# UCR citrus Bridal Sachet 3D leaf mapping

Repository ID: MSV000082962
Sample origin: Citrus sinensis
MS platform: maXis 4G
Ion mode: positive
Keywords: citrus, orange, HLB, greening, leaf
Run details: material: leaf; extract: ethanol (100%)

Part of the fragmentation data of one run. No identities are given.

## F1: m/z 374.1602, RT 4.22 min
85.0656 <32%>, 147.1177 <30%>, 186.0458 <36%>, 193.0870 <26%>, 205.0242 <28%>, 244.0980 <45%>, 285.1029 <29%>, 311.0646 <45%>, 325.1261 <100%>, 374.1576 <68%>

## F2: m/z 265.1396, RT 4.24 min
135.1194 <12%>, 177.0518 <5%>, 195.0031 <6%>, 230.0327 <6%>, 231.9806 <10%>, 265.1423 <100%>

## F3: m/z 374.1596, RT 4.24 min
99.0468 <43%>, 121.1005 <37%>, 156.0366 <41%>, 211.0620 <65%>, 246.0183 <45%>, 254.1140 <36%>, 318.1187 <45%>, 331.1415 <46%>, 333.1126 <43%>, 374.1611 <100%>

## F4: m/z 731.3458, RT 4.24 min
178.0607 <6%>, 179.0721 <7%>, 325.1234 <6%>, 325.1551 <6%>, 529.2539 <7%>, 532.2542 <6%>, 569.2926 <10%>, 633.2835 <7%>, 645.2891 <7%>, 731.3454 <100%>

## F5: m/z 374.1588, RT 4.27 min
177.0521 <15%>, 211.0647 <14%>, 232.1423 <10%>, 237.0830 <12%>, 244.0975 <13%>, 293.1373 <21%>, 325.1209 <43%>, 333.1190 <16%>, 338.0287 <8%>, 374.1589 <100%>

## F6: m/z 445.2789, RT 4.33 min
197.9659 <4%>, 297.2172 <4%>, 322.6833 <4%>, 380.1608 <4%>, 422.1807 <4%>, 425.3153 <5%>, 432.1039 <4%>, 442.3688 <4%>, 443.2626 <30%>, 445.2794 <100%>

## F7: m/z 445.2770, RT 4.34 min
208.0191 <3%>, 216.9760 <2%>, 297.0620 <2%>, 326.1500 <3%>, 371.0782 <3%>, 376.1328 <3%>, 410.6700 <3%>, 414.1763 <2%>, 443.2622 <14%>, 445.2766 <100%>

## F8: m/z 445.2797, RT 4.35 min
127.0429 <2%>, 162.9986 <2%>, 231.0534 <2%>, 282.2065 <2%>, 403.8049 <1%>, 420.6681 <1%>, 425.3057 <2%>, 426.3178 <3%>, 443.2671 <10%>, 445.2762 <100%>

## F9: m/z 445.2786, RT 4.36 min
264.1169 <2%>, 363.1174 <2%>, 374.6522 <1%>, 391.4821 <1%>, 425.3117 <1%>, 432.2943 <1%>, 442.3172 <1%>, 443.2607 <6%>, 443.7744 <1%>, 445.2772 <100%>

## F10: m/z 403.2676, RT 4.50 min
124.0413 <5%>, 128.0413 <3%>, 235.0369 <5%>, 266.1175 <4%>, 295.1699 <4%>, 342.9229 <4%>, 379.4451 <4%>, 390.0168 <4%>, 401.2529 <13%>, 403.2664 <100%>

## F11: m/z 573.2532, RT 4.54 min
133.0836 <8%>, 188.9387 <11%>, 235.0271 <9%>, 300.1175 <12%>, 308.1112 <10%>, 316.1830 <10%>, 475.1186 <9%>, 504.5080 <11%>, 515.0098 <9%>, 573.2528 <100%>

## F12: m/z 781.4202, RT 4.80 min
177.1112 <9%>, 515.3394 <10%>, 561.3605 <15%>, 694.0101 <13%>, 695.4193 <23%>, 737.4345 <50%>, 737.4967 <13%>, 738.4374 <32%>, 739.4318 <11%>, 781.4138 <100%>

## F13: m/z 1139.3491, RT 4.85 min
365.0635 <5%>, 380.0860 <2%>, 395.1102 <100%>, 396.1126 <22%>, 397.1147 <3%>, 767.2322 <17%>, 768.2369 <8%>

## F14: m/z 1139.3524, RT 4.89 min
365.0568 <6%>, 380.0955 <4%>, 395.1108 <100%>, 396.1166 <22%>, 397.1248 <3%>, 657.5731 <3%>, 767.2360 <18%>, 768.2316 <10%>, 1077.2080 <4%>, 1131.5891 <3%>

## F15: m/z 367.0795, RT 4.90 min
107.0926 <11%>, 334.0316 <16%>, 338.0491 <12%>, 349.2452 <16%>, 357.1575 <36%>, 357.3876 <11%>, 357.6538 <24%>, 365.0971 <40%>, 365.1660 <13%>, 367.0824 <100%>

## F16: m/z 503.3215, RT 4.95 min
306.0937 <3%>, 363.1584 <3%>, 395.8742 <3%>, 409.1760 <3%>, 418.8733 <3%>, 446.2088 <4%>, 479.2697 <4%>, 500.2416 <3%>, 501.3029 <24%>, 503.3206 <100%>

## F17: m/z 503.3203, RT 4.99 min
117.0918 <2%>, 118.0949 <2%>, 127.0376 <2%>, 137.0598 <2%>, 191.1434 <2%>, 279.1490 <2%>, 331.1517 <2%>, 366.1653 <2%>, 500.2185 <3%>, 503.3199 <100%>

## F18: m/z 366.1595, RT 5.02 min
107.0854 <11%>, 161.0090 <10%>, 163.1659 <9%>, 277.2180 <14%>, 293.0540 <17%>, 311.0854 <9%>, 349.2360 <14%>, 357.1580 <100%>, 357.6597 <76%>, 366.1584 <19%>

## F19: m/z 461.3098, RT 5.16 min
179.8957 <3%>, 214.9860 <3%>, 264.0077 <3%>, 335.0340 <3%>, 405.1686 <3%>, 419.0424 <4%>, 447.7800 <3%>, 456.3533 <3%>, 459.2993 <12%>, 461.3102 <100%>

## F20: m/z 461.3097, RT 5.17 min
147.1004 <12%>, 192.0240 <10%>, 302.1667 <15%>, 343.6886 <14%>, 395.3848 <12%>, 407.2362 <13%>, 459.1456 <10%>, 459.2505 <10%>, 459.2815 <12%>, 461.3087 <100%>

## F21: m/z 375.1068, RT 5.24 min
197.0068 <6%>, 228.0667 <6%>, 327.0490 <26%>, 330.0357 <8%>, 342.0720 <9%>, 345.0584 <42%>, 360.0868 <21%>, 373.1246 <9%>, 373.2554 <42%>, 375.1114 <100%>

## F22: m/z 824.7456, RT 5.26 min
395.0749 <27%>, 396.0757 <5%>, 401.0723 <5%>, 410.0984 <11%>, 411.0976 <2%>, 425.1212 <100%>, 426.1251 <21%>, 427.1313 <2%>, 623.1767 <5%>, 623.6767 <3%>

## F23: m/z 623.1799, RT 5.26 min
329.0450 <17%>, 358.0520 <9%>, 386.0578 <8%>, 401.0723 <60%>, 402.0721 <10%>, 409.0810 <9%>, 416.0886 <13%>, 425.1123 <11%>, 608.1516 <8%>, 623.1778 <100%>

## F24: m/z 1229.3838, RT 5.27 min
395.0721 <13%>, 396.0791 <3%>, 410.0984 <6%>, 425.1211 <100%>, 426.1248 <16%>, 427.1231 <3%>, 827.2535 <21%>, 828.2552 <9%>, 829.2566 <4%>

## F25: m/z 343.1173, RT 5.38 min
223.1049 <9%>, 237.0557 <10%>, 256.9597 <9%>, 285.0712 <10%>, 299.0878 <22%>, 310.0795 <21%>, 313.0757 <25%>, 327.0843 <14%>, 341.1057 <12%>, 343.1210 <100%>

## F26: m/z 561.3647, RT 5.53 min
269.1756 <2%>, 275.2058 <2%>, 282.3510 <2%>, 312.1063 <2%>, 351.2580 <2%>, 361.0143 <2%>, 389.2583 <2%>, 559.3470 <7%>, 559.7415 <2%>, 561.3619 <100%>

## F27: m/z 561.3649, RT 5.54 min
221.9760 <2%>, 269.1748 <3%>, 295.0925 <2%>, 349.2324 <2%>, 441.0848 <2%>, 481.1821 <2%>, 513.3080 <2%>, 558.4173 <4%>, 559.3417 <3%>, 561.3615 <100%>

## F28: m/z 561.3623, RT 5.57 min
173.0628 <4%>, 235.1226 <4%>, 251.2022 <4%>, 283.1200 <6%>, 333.9608 <4%>, 400.9367 <4%>, 401.1837 <4%>, 513.1741 <5%>, 558.4388 <4%>, 561.3651 <100%>

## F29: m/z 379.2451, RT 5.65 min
123.1158 <4%>, 189.0737 <4%>, 242.0195 <4%>, 251.0233 <5%>, 276.1385 <5%>, 322.9552 <3%>, 370.6547 <4%>, 377.1065 <3%>, 377.1728 <7%>, 379.2458 <100%>

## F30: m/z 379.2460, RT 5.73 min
115.0054 <11%>, 175.1085 <6%>, 239.8788 <7%>, 248.9052 <9%>, 270.1386 <7%>, 326.0834 <10%>, 328.1286 <9%>, 347.0910 <8%>, 376.1292 <7%>, 379.2502 <100%>

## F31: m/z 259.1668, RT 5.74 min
79.0528 <66%>, 123.1132 <57%>, 180.0742 <100%>, 183.0631 <83%>, 214.9666 <40%>, 227.0209 <71%>

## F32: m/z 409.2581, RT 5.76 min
130.8895 <11%>, 233.0222 <12%>, 269.1038 <7%>, 271.1090 <10%>, 321.1478 <9%>, 347.1253 <10%>, 371.9629 <10%>, 400.0739 <13%>, 407.1735 <15%>, 409.2587 <100%>

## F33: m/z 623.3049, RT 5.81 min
323.1457 <100%>, 324.1469 <13%>, 457.9859 <2%>, 621.4203 <48%>, 621.6663 <2%>

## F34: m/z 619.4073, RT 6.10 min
178.9359 <9%>, 243.9343 <7%>, 312.0146 <6%>, 351.0901 <8%>, 424.2706 <9%>, 478.0033 <8%>, 526.4390 <7%>, 615.9094 <6%>, 617.3762 <7%>, 619.3985 <100%>

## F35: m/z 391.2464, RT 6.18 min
207.0438 <12%>, 255.0612 <14%>, 331.0819 <14%>, 341.0663 <13%>, 356.0884 <12%>, 359.0697 <40%>, 360.0802 <16%>, 375.0937 <11%>, 389.1241 <47%>, 391.2441 <100%>

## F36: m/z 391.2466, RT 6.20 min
85.0985 <8%>, 121.1005 <11%>, 177.0436 <8%>, 312.9780 <8%>, 315.7304 <8%>, 331.0826 <13%>, 341.0698 <12%>, 374.0941 <14%>, 389.1207 <65%>, 391.2433 <100%>

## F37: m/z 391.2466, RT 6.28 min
140.9838 <8%>, 150.9714 <6%>, 197.0079 <8%>, 205.0829 <10%>, 270.0461 <6%>, 284.1958 <9%>, 343.0449 <6%>, 359.0681 <13%>, 389.1259 <63%>, 391.2489 <100%>

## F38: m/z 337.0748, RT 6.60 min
95.0852 <3%>, 221.0197 <3%>, 268.8141 <3%>, 271.9973 <3%>, 282.0541 <3%>, 319.3058 <3%>, 331.1958 <3%>, 335.2040 <3%>, 335.2581 <5%>, 337.0761 <100%>

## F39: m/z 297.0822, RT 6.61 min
118.9969 <79%>, 205.0204 <58%>, 212.9885 <61%>, 225.0485 <100%>, 227.0459 <100%>, 267.9903 <53%>, 277.0858 <74%>, 282.0509 <58%>, 283.0494 <89%>, 297.0797 <63%>

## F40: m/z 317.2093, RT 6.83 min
83.0839 <8%>, 121.0690 <13%>, 149.0587 <7%>, 163.0639 <11%>, 186.9381 <8%>, 251.1787 <9%>, 288.9266 <7%>, 315.1479 <10%>, 315.1959 <17%>, 317.2059 <100%>

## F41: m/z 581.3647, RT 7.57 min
118.0691 <8%>, 213.0085 <9%>, 241.9170 <8%>, 307.0372 <9%>, 361.2110 <9%>, 441.2001 <10%>, 517.9379 <9%>, 555.3001 <9%>, 578.1561 <13%>, 581.3705 <100%>

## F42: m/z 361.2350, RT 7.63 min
97.0673 <2%>, 141.0256 <4%>, 177.1143 <3%>, 217.1594 <2%>, 239.2164 <2%>, 281.1154 <3%>, 309.9495 <3%>, 357.0838 <3%>, 359.1120 <5%>, 361.2356 <100%>

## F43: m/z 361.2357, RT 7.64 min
118.0071 <4%>, 157.9891 <4%>, 165.0992 <4%>, 193.1370 <6%>, 195.0042 <5%>, 257.9874 <5%>, 313.1431 <3%>, 323.0115 <5%>, 330.0199 <3%>, 361.2340 <100%>

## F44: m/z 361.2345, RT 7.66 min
163.0794 <1%>, 165.0871 <1%>, 202.1081 <1%>, 204.0559 <1%>, 282.0657 <2%>, 303.1862 <1%>, 325.8917 <2%>, 334.9268 <1%>, 359.1071 <1%>, 361.2356 <100%>

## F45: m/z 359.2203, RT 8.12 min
121.0977 <4%>, 205.0385 <5%>, 220.9308 <4%>, 244.9686 <5%>, 251.0773 <5%>, 269.9189 <5%>, 300.1633 <4%>, 326.0629 <5%>, 350.9905 <4%>, 359.2202 <100%>

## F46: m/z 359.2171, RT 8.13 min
99.0819 <3%>, 125.0355 <4%>, 219.0196 <3%>, 257.0752 <4%>, 265.1366 <4%>, 297.0497 <3%>, 316.6851 <4%>, 323.9252 <4%>, 345.0882 <3%>, 359.2201 <100%>

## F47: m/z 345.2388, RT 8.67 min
80.9501 <89%>, 229.9436 <100%>, 295.1463 <89%>, 304.9274 <43%>

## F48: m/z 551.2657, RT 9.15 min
389.1737 <3%>, 421.2396 <4%>, 433.1936 <4%>, 435.2154 <3%>, 447.2214 <3%>, 521.2498 <9%>, 522.2543 <3%>, 533.2505 <5%>, 549.2522 <70%>, 551.2675 <100%>

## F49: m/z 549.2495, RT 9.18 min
433.1992 <4%>, 447.2210 <4%>, 448.2163 <3%>, 449.2316 <3%>, 463.2269 <3%>, 488.2853 <3%>, 493.2553 <4%>, 521.2573 <6%>, 522.2626 <5%>, 549.2508 <100%>

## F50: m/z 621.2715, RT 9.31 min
419.2258 <2%>, 433.2042 <3%>, 446.2177 <3%>, 475.2519 <3%>, 519.2396 <4%>, 521.2518 <3%>, 547.2355 <7%>, 548.2319 <2%>, 593.2778 <7%>, 621.2725 <100%>

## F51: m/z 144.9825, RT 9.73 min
119.9439 <6%>, 121.9413 <7%>, 121.9670 <100%>, 122.9683 <7%>, 123.9626 <14%>, 129.0141 <14%>, 131.9651 <15%>, 144.9805 <72%>

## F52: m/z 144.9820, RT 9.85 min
84.9620 <8%>, 86.0405 <10%>, 104.0532 <15%>, 121.9655 <100%>, 131.9603 <15%>, 133.9579 <7%>, 144.9810 <57%>

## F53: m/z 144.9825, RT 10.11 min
121.9459 <19%>, 121.9661 <100%>, 122.9692 <4%>, 131.9585 <25%>, 133.9517 <10%>, 144.9787 <72%>

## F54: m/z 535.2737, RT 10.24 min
419.2150 <12%>, 433.2029 <8%>, 434.1985 <4%>, 434.2328 <7%>, 435.2509 <5%>, 436.2507 <4%>, 447.2145 <7%>, 463.2869 <6%>, 507.2812 <11%>, 535.2702 <100%>

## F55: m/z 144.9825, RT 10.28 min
85.0408 <7%>, 121.8344 <8%>, 121.9655 <100%>, 123.9629 <5%>, 131.9527 <5%>, 133.9584 <12%>, 144.9832 <80%>

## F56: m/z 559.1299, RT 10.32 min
177.0574 <4%>, 225.0713 <6%>, 287.0091 <3%>, 299.0656 <5%>, 373.0956 <10%>, 374.0912 <4%>, 375.0643 <4%>, 512.8296 <4%>, 533.9683 <4%>, 559.1330 <100%>

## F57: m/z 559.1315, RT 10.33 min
121.0994 <1%>, 211.0582 <1%>, 223.0492 <2%>, 227.0504 <1%>, 242.0471 <1%>, 317.8783 <1%>, 370.9018 <1%>, 373.1027 <4%>, 489.5583 <1%>, 559.1290 <100%>

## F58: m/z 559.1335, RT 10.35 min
223.0668 <5%>, 259.9964 <5%>, 301.0664 <4%>, 373.0826 <5%>, 389.9850 <5%>, 401.2322 <6%>, 472.0081 <7%>, 556.1219 <8%>, 556.5191 <5%>, 559.1344 <100%>

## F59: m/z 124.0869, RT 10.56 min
123.9658 <6%>, 124.0375 <18%>, 124.0619 <8%>, 124.0886 <100%>

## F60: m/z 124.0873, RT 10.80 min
123.0903 <12%>, 124.0354 <11%>, 124.0879 <100%>

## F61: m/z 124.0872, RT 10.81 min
123.0760 <6%>, 123.0873 <9%>, 123.9655 <14%>, 124.0383 <10%>, 124.0874 <100%>

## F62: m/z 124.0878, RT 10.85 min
123.0901 <6%>, 123.9644 <12%>, 124.0539 <13%>, 124.0871 <100%>

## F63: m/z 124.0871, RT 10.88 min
123.0823 <7%>, 123.9632 <5%>, 124.0344 <23%>, 124.0865 <100%>

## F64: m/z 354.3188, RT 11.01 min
143.0842 <9%>, 168.9942 <9%>, 175.9813 <7%>, 274.0692 <7%>, 313.2811 <12%>, 327.9734 <7%>, 331.3027 <100%>, 332.3019 <9%>, 350.3150 <8%>, 354.3179 <64%>

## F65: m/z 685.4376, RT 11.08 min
308.1170 <2%>, 314.9530 <2%>, 339.3108 <2%>, 353.2830 <14%>, 354.2707 <2%>, 355.2868 <5%>, 357.1279 <2%>, 377.2260 <3%>, 682.5177 <2%>, 685.4389 <100%>

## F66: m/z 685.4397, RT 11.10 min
153.0577 <2%>, 217.0248 <2%>, 326.9989 <2%>, 353.2872 <11%>, 354.2867 <4%>, 497.2509 <2%>, 498.2657 <2%>, 597.3596 <3%>, 598.3817 <2%>, 685.4360 <100%>

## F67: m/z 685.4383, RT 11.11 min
353.2827 <15%>, 354.2812 <3%>, 359.2469 <2%>, 437.2057 <1%>, 477.8301 <1%>, 522.6526 <1%>, 543.4393 <2%>, 597.3759 <2%>, 628.9034 <2%>, 685.4349 <100%>

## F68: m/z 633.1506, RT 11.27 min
223.0677 <2%>, 299.0630 <2%>, 300.0836 <2%>, 355.0388 <2%>, 357.0607 <2%>, 371.1121 <2%>, 372.0982 <2%>, 373.0996 <4%>, 375.0905 <2%>, 633.1506 <100%>

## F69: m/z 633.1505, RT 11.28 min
286.0061 <2%>, 299.0775 <1%>, 371.0956 <3%>, 372.1209 <2%>, 373.1024 <2%>, 374.1011 <3%>, 561.7255 <2%>, 577.1185 <2%>, 631.4448 <1%>, 633.1520 <100%>

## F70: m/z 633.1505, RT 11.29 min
92.0605 <2%>, 286.0083 <3%>, 287.0042 <3%>, 371.0929 <3%>, 373.0863 <6%>, 383.8059 <2%>, 385.8709 <2%>, 448.1206 <2%>, 579.1133 <2%>, 633.1519 <100%>

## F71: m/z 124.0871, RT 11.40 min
78.0335 <8%>, 124.0875 <100%>

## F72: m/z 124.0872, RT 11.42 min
122.9700 <5%>, 123.0908 <33%>, 123.9631 <15%>, 124.0416 <7%>, 124.0876 <100%>

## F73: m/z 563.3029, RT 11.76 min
405.2040 <6%>, 419.2223 <5%>, 433.2025 <6%>, 434.2488 <4%>, 435.2535 <8%>, 447.2196 <17%>, 461.2303 <5%>, 507.2752 <4%>, 535.2936 <7%>, 563.3022 <100%>

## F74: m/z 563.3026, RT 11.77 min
419.2247 <7%>, 420.2213 <5%>, 433.2043 <5%>, 433.2425 <7%>, 434.2452 <4%>, 435.2555 <4%>, 447.2195 <10%>, 507.2795 <4%>, 535.2935 <7%>, 563.3010 <100%>

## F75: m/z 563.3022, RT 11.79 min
419.2355 <8%>, 420.2321 <5%>, 433.2018 <4%>, 433.2553 <4%>, 435.2478 <5%>, 447.2202 <12%>, 461.2304 <5%>, 524.7358 <4%>, 535.2691 <5%>, 563.3030 <100%>

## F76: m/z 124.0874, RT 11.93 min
103.9545 <4%>, 124.0870 <100%>

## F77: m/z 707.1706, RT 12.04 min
190.9047 <2%>, 316.0803 <3%>, 333.8468 <2%>, 356.0695 <5%>, 433.0805 <3%>, 447.1136 <2%>, 497.2145 <2%>, 559.5049 <2%>, 684.4607 <2%>, 707.1700 <100%>

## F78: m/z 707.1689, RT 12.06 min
178.9740 <2%>, 266.9979 <2%>, 299.0674 <2%>, 301.0585 <2%>, 356.0812 <2%>, 373.1038 <2%>, 374.1020 <2%>, 445.1222 <2%>, 446.1210 <2%>, 707.1683 <100%>

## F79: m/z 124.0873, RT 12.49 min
83.0626 <1%>, 124.0870 <100%>

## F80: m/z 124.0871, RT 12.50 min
83.0568 <3%>, 124.0869 <100%>

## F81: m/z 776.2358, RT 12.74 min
281.0496 <20%>, 285.0085 <39%>, 299.0639 <31%>, 355.0764 <22%>, 356.0718 <23%>, 359.0311 <31%>, 371.1002 <100%>, 372.1016 <24%>, 445.1182 <48%>, 447.1191 <19%>

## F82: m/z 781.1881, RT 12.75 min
223.0633 <4%>, 299.0648 <4%>, 300.0616 <3%>, 355.0576 <3%>, 371.1001 <4%>, 447.1116 <4%>, 693.9856 <6%>, 736.0417 <3%>, 779.2292 <3%>, 781.1871 <100%>

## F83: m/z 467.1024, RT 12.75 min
90.9766 <5%>, 137.0228 <8%>, 168.0362 <7%>, 301.8563 <5%>, 319.2730 <5%>, 325.1479 <6%>, 424.7261 <4%>, 434.7259 <5%>, 464.4386 <5%>, 467.1041 <100%>

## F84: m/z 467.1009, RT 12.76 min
188.9150 <5%>, 282.2168 <5%>, 295.9220 <5%>, 341.1593 <5%>, 347.0059 <4%>, 371.1070 <7%>, 401.2528 <7%>, 432.0890 <4%>, 451.1099 <5%>, 467.1018 <100%>

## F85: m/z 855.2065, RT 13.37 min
225.0440 <10%>, 285.0104 <10%>, 297.0811 <7%>, 299.0625 <23%>, 300.0587 <10%>, 355.0656 <12%>, 356.0692 <10%>, 371.1017 <30%>, 373.0922 <9%>, 855.2048 <100%>

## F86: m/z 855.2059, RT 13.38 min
223.0638 <6%>, 301.0620 <5%>, 355.0687 <14%>, 356.0730 <10%>, 357.0647 <6%>, 371.1010 <15%>, 372.1034 <13%>, 373.0982 <8%>, 446.1230 <10%>, 855.2084 <100%>

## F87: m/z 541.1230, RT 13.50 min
299.0644 <5%>, 300.0650 <7%>, 301.0603 <5%>, 302.0569 <4%>, 507.1092 <3%>, 521.1362 <8%>, 522.1404 <3%>, 538.1655 <3%>, 539.1661 <6%>, 541.1216 <100%>

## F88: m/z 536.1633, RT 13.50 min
149.0442 <26%>, 167.0530 <18%>, 281.0533 <19%>, 299.0604 <100%>, 301.0624 <15%>, 344.9788 <13%>, 415.0364 <13%>, 503.1107 <22%>, 504.1076 <15%>, 519.1379 <29%>

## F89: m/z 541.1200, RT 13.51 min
299.0588 <3%>, 300.0619 <2%>, 301.0578 <6%>, 302.0544 <3%>, 505.0992 <7%>, 521.1345 <4%>, 537.1625 <4%>, 538.1616 <10%>, 539.1759 <4%>, 541.1207 <100%>

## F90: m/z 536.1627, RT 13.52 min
167.0544 <20%>, 283.0276 <13%>, 299.0634 <100%>, 300.0558 <20%>, 301.0597 <15%>, 344.9770 <26%>, 503.1091 <33%>, 504.1072 <17%>, 519.1387 <31%>, 536.1702 <40%>

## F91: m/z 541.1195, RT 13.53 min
299.0611 <3%>, 300.0572 <3%>, 301.0583 <6%>, 302.0593 <3%>, 505.1092 <6%>, 507.1068 <2%>, 521.1360 <6%>, 522.1358 <4%>, 538.1617 <3%>, 541.1207 <100%>

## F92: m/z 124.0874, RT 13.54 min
122.9732 <2%>, 123.0913 <11%>, 123.9652 <19%>, 124.0221 <2%>, 124.0384 <2%>, 124.0874 <100%>

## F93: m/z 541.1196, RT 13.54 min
87.9749 <7%>, 199.0955 <6%>, 210.0786 <9%>, 299.2984 <6%>, 417.0325 <6%>, 505.1049 <13%>, 506.1201 <6%>, 507.1017 <7%>, 521.1511 <10%>, 541.1232 <100%>

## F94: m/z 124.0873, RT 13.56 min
122.9627 <2%>, 123.0573 <3%>, 123.0901 <2%>, 123.9367 <2%>, 123.9649 <17%>, 124.0159 <3%>, 124.0359 <7%>, 124.0881 <100%>

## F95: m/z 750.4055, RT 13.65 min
387.2040 <3%>, 487.1839 <3%>, 693.3491 <9%>, 694.3533 <3%>, 695.3487 <5%>, 709.3795 <100%>, 710.3847 <45%>, 711.3807 <42%>, 712.3833 <16%>, 713.3846 <3%>

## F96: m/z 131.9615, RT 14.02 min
89.0034 <11%>, 108.5184 <18%>, 109.5175 <13%>, 121.9668 <100%>, 123.9641 <16%>

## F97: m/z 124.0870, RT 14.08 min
83.0612 <1%>, 124.0873 <100%>

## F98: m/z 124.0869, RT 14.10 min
83.0549 <1%>, 124.0870 <100%>

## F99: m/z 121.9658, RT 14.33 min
121.0749 <4%>, 121.9663 <100%>, 122.0061 <5%>, 122.0628 <4%>

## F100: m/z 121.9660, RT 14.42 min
110.0042 <3%>, 121.9654 <100%>

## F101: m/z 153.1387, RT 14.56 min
137.0694 <6%>, 153.1377 <100%>

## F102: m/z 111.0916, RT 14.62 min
97.0096 <10%>, 100.9232 <5%>, 106.0147 <8%>, 111.0931 <100%>

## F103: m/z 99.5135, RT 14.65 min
74.9400 <3%>, 78.9996 <6%>, 79.9981 <6%>, 88.0060 <34%>, 89.0044 <7%>, 97.0101 <100%>, 98.0069 <21%>

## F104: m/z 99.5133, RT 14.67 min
79.0019 <8%>, 88.0062 <50%>, 89.0046 <7%>, 90.0003 <3%>, 92.9472 <3%>, 94.9494 <4%>, 97.0101 <100%>, 97.0503 <3%>, 98.0074 <30%>

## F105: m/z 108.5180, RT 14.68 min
87.0031 <6%>, 89.9530 <7%>, 94.0137 <9%>, 95.9498 <9%>, 98.0144 <100%>, 100.0259 <5%>, 106.0194 <9%>, 106.0383 <7%>

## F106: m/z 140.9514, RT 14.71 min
90.9534 <7%>, 98.9773 <12%>, 100.8918 <6%>, 113.9752 <12%>, 115.9646 <11%>, 118.0334 <10%>, 119.9517 <7%>, 125.9696 <6%>, 135.9469 <5%>, 140.9521 <100%>

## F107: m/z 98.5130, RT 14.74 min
74.9389 <3%>, 77.9985 <4%>, 86.0073 <14%>, 87.0053 <87%>, 88.0055 <22%>, 88.0230 <14%>, 90.9462 <5%>, 96.0102 <100%>, 97.0117 <22%>

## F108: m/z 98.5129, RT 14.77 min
86.0049 <7%>, 87.0056 <100%>, 88.0066 <4%>, 88.0238 <2%>, 90.9497 <3%>, 96.0096 <69%>, 96.1307 <4%>, 97.0102 <12%>

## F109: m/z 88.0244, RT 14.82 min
77.9998 <100%>, 86.5058 <57%>

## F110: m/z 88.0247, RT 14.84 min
77.0045 <46%>, 78.0006 <50%>, 86.0073 <100%>

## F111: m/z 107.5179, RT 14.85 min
82.0012 <27%>, 85.0083 <34%>, 86.0101 <46%>, 88.9321 <21%>, 89.9654 <21%>, 96.0115 <34%>, 97.0288 <100%>

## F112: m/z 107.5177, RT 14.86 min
86.0070 <83%>, 87.0051 <42%>, 88.9339 <74%>, 91.0542 <53%>, 95.0124 <66%>, 96.0048 <89%>, 97.0333 <68%>, 97.9546 <100%>, 99.0206 <70%>, 105.0147 <43%>

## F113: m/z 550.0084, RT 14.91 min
93.0171 <4%>, 113.9668 <8%>, 115.9589 <11%>, 133.9687 <13%>, 220.9715 <5%>, 472.9647 <4%>, 526.0061 <11%>, 526.9926 <100%>, 527.4998 <11%>, 545.9596 <4%>

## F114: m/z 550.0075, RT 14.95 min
115.9586 <15%>, 133.9716 <22%>, 175.9840 <6%>, 245.9390 <7%>, 250.9101 <6%>, 487.2560 <7%>, 526.9941 <100%>, 527.4946 <12%>, 528.4896 <6%>, 538.5010 <15%>

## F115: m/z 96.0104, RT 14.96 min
77.0047 <5%>, 86.0056 <12%>, 87.0047 <100%>, 96.0117 <12%>

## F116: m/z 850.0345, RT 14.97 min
92.0319 <16%>, 359.9397 <16%>, 411.9514 <13%>, 451.9400 <13%>, 543.9539 <15%>, 563.9700 <18%>, 675.9826 <22%>, 710.1128 <12%>, 808.0006 <100%>, 809.0012 <17%>
